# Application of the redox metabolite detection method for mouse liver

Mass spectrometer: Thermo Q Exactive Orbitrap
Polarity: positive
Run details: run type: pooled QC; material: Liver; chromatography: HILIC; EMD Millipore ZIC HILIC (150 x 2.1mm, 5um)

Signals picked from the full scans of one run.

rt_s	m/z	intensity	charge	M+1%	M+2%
448	588.110	5.0e4	-	-	-
448	136.950	4.7e4	-	-	-
448	556.081	2.7e4	-	-	-
448	96.044	2.6e4	-	-	-
448	308.886	2.6e4	-	-	-
448	112.076	2.2e4	-	-	-
448	198.017	2.2e4	-	-	-
448	416.215	1.7e4	-	-	-
449	123.044	7.5e4	-	-	-
449	330.141	6.1e4	-	-	-
449	226.045	4.8e4	-	-	-
449	323.039	4.1e4	-	-	-
449	329.047	4.0e4	-	-	-
449	231.159	3.3e4	-	-	-
449	494.353	3.3e4	-	-	-
449	248.027	3.2e4	-	-	-
449	445.120	3.0e4	-	-	-
449	75.094	2.7e4	-	-	-
449	230.175	2.6e4	-	-	-
449	476.199	2.3e4	-	-	-
449	400.888	2.2e4	-	-	-
451	189.123	5.8e4	-	-	-
451	140.959	3.8e4	-	-	-
451	277.180	3.1e4	-	-	-
451	137.984	2.7e4	-	-	-
451	249.206	2.4e4	-	-	-
452	435.300	6.8e4	-	-	-
452	96.957	3.5e4	-	-	-
452	266.915	3.0e4	-	-	-
452	193.122	2.6e4	-	-	-
452	375.097	2.1e4	-	-	-
452	197.117	2.0e4	-	-	-
454	218.114	4.9e4	-	-	-
454	164.136	2.6e4	-	-	-
454	152.071	2.5e4	-	-	-
454	341.397	2.2e4	-	-	-
455	197.975	3.1e4	-	-	-
455	284.295	2.4e4	-	-	-
455	221.074	1.9e4	-	-	-
457	203.956	2.8e4	-	-	-
457	388.342	2.8e4	-	-	-
457	125.038	2.7e4	-	-	-
457	489.361	2.2e4	-	-	-
457	203.143	2.0e4	-	-	-
458	760.219	2.7e4	-	-	-
458	425.287	2.3e4	-	-	-
458	473.320	2.3e4	-	-	-
460	162.929	6.3e4	-	-	-
460	189.149	2.3e4	-	-	-
460	164.128	2.1e4	-	-	-
460	254.994	2.1e4	-	-	-
460	198.017	2.1e4	-	-	-
461	122.081	7.2e4	-	-	-
461	186.944	4.3e4	-	-	-
461	276.144	4.3e4	-	-	-
461	268.893	2.8e4	-	-	-
461	118.123	2.7e4	-	-	-
461	153.993	2.6e4	-	-	-
461	235.154	2.5e4	-	-	-
461	229.155	2.5e4	-	-	-
461	338.342	2.4e4	-	-	-
461	334.338	2.4e4	-	-	-
461	184.133	2.0e4	-	-	-
461	226.936	1.9e4	-	-	-
461	329.159	1.7e4	-	-	-
463	752.514	2.5e4	-	-	-
463	131.086	2.2e4	-	-	-
464	121.101	2.3e4	-	-	-
464	140.107	2.3e4	-	-	-
464	279.180	2.2e4	-	-	-
466	129.102	4.5e4	-	-	-
466	234.981	4.1e4	-	-	-
466	170.964	3.7e4	-	-	-
466	127.075	3.2e4	-	-	-
466	227.201	2.1e4	-	-	-
466	157.029	2.0e4	-	-	-
467	159.100	2.7e4	-	-	-
467	191.111	2.5e4	-	-	-
467	177.112	2.3e4	-	-	-
469	319.284	2.6e4	-	-	-
469	234.149	2.5e4	-	-	-
469	304.139	2.1e4	-	-	-
469	187.097	2.0e4	-	-	-
470	371.113	4.6e4	-	-	-
470	220.888	3.0e4	-	-	-
470	270.958	2.9e4	-	-	-
470	238.180	2.6e4	-	-	-
470	223.096	2.3e4	-	-	-
470	220.199	2.2e4	-	-	-
470	266.962	2.0e4	-	-	-
472	115.964	6.4e4	-	-	-
472	213.000	5.4e4	-	-	-
472	405.300	2.9e4	-	-	-
472	173.092	2.3e4	-	-	-
472	145.986	1.9e4	-	-	-
474	96.044	2.5e4	-	-	-
474	288.144	2.4e4	-	-	-
474	242.284	2.2e4	-	-	-
474	425.364	1.8e4	-	-	-
475	488.301	5.3e4	-	-	-
475	240.096	4.9e4	-	-	-
475	472.340	4.5e4	-	-	-
475	162.057	3.2e4	-	-	-
475	340.268	3.1e4	-	-	-
475	535.265	3.0e4	-	-	-
475	307.096	3.0e4	-	-	-
475	211.181	2.9e4	-	-	-
475	288.253	2.7e4	-	-	-
475	354.285	2.6e4	-	-	-
475	126.091	2.6e4	-	-	-
475	551.219	2.4e4	-	-	-
475	153.127	2.2e4	-	-	-
475	444.405	2.0e4	-	-	-
475	180.102	1.9e4	-	-	-
477	221.111	4.9e4	-	-	-
477	169.122	4.3e4	-	-	-
477	243.109	4.1e4	-	-	-
477	621.439	3.1e4	-	-	-
477	429.092	2.9e4	-	-	-
477	183.138	2.4e4	-	-	-
477	199.144	2.4e4	-	-	-
477	449.294	2.3e4	-	-	-
478	163.110	7.5e4	-	-	-
478	162.122	4.9e4	-	-	-
478	162.168	4.0e4	-	-	-
478	162.101	3.6e4	-	-	-
478	375.097	3.4e4	-	-	-
478	477.398	3.1e4	-	-	-
478	135.081	2.3e4	-	-	-
478	255.232	1.9e4	-	-	-
480	80.948	4.1e4	-	-	-
480	362.969	3.8e4	-	-	-
480	332.170	3.4e4	-	-	-
480	211.019	2.4e4	-	-	-
480	221.074	2.1e4	-	-	-
480	319.079	2.1e4	-	-	-
480	112.076	2.0e4	-	-	-
481	144.102	6.0e4	-	-	-
481	173.154	3.0e4	-	-	-
481	198.113	2.9e4	-	-	-
481	320.170	2.8e4	-	-	-
481	473.103	2.8e4	-	-	-
481	196.982	2.6e4	-	-	-
481	197.090	2.3e4	-	-	-
481	131.118	2.3e4	-	-	-
481	580.323	2.2e4	-	-	-
481	127.087	2.1e4	-	-	-
481	355.116	1.9e4	-	-	-
483	98.984	7.2e4	-	-	-
483	247.129	6.9e4	-	-	-
483	238.967	5.3e4	-	-	-
483	339.027	3.4e4	-	-	-
483	291.022	3.2e4	-	-	-
483	220.199	2.6e4	-	-	-
483	156.077	2.6e4	-	-	-
483	221.138	2.6e4	-	-	-
483	122.096	2.3e4	-	-	-
483	157.097	1.9e4	-	-	-
484	284.982	3.8e4	-	-	-
484	752.514	2.8e4	-	-	-
484	195.138	2.8e4	-	-	-
484	294.206	2.1e4	-	-	-
484	153.139	2.0e4	-	-	-
486	269.039	5.5e4	-	-	-
486	183.162	4.7e4	-	-	-
486	162.998	3.4e4	-	-	-
486	302.087	3.0e4	-	-	-
486	198.017	2.9e4	-	-	-
486	565.999	2.7e4	-	-	-
486	216.018	2.5e4	-	-	-
486	249.206	2.5e4	-	-	-
486	102.055	1.8e4	-	-	-
487	202.990	4.1e4	-	-	-
487	334.186	3.8e4	-	-	-
487	256.010	3.4e4	-	-	-
487	156.102	2.8e4	-	-	-
487	127.050	2.3e4	-	-	-
489	181.122	2.9e4	-	-	-
489	686.200	2.4e4	-	-	-
489	120.044	2.1e4	-	-	-
490	139.075	3.3e4	-	-	-
490	160.097	2.1e4	-	-	-
492	131.082	5.2e4	-	-	-
492	185.154	3.0e4	-	-	-
492	212.165	2.9e4	-	-	-
492	159.157	2.7e4	-	-	-
492	227.201	2.3e4	-	-	-
492	284.295	2.2e4	-	-	-
492	473.103	2.1e4	-	-	-
492	256.175	2.1e4	-	-	-
493	203.015	4.9e4	-	-	-
493	364.342	2.9e4	-	-	-
493	234.149	2.2e4	-	-	-
493	665.465	2.1e4	-	-	-
493	99.055	2.0e4	-	-	-
493	137.096	1.9e4	-	-	-
495	596.077	5.5e4	-	-	-
495	233.175	4.9e4	-	-	-
495	187.133	3.4e4	-	-	-
495	624.235	2.5e4	-	-	-
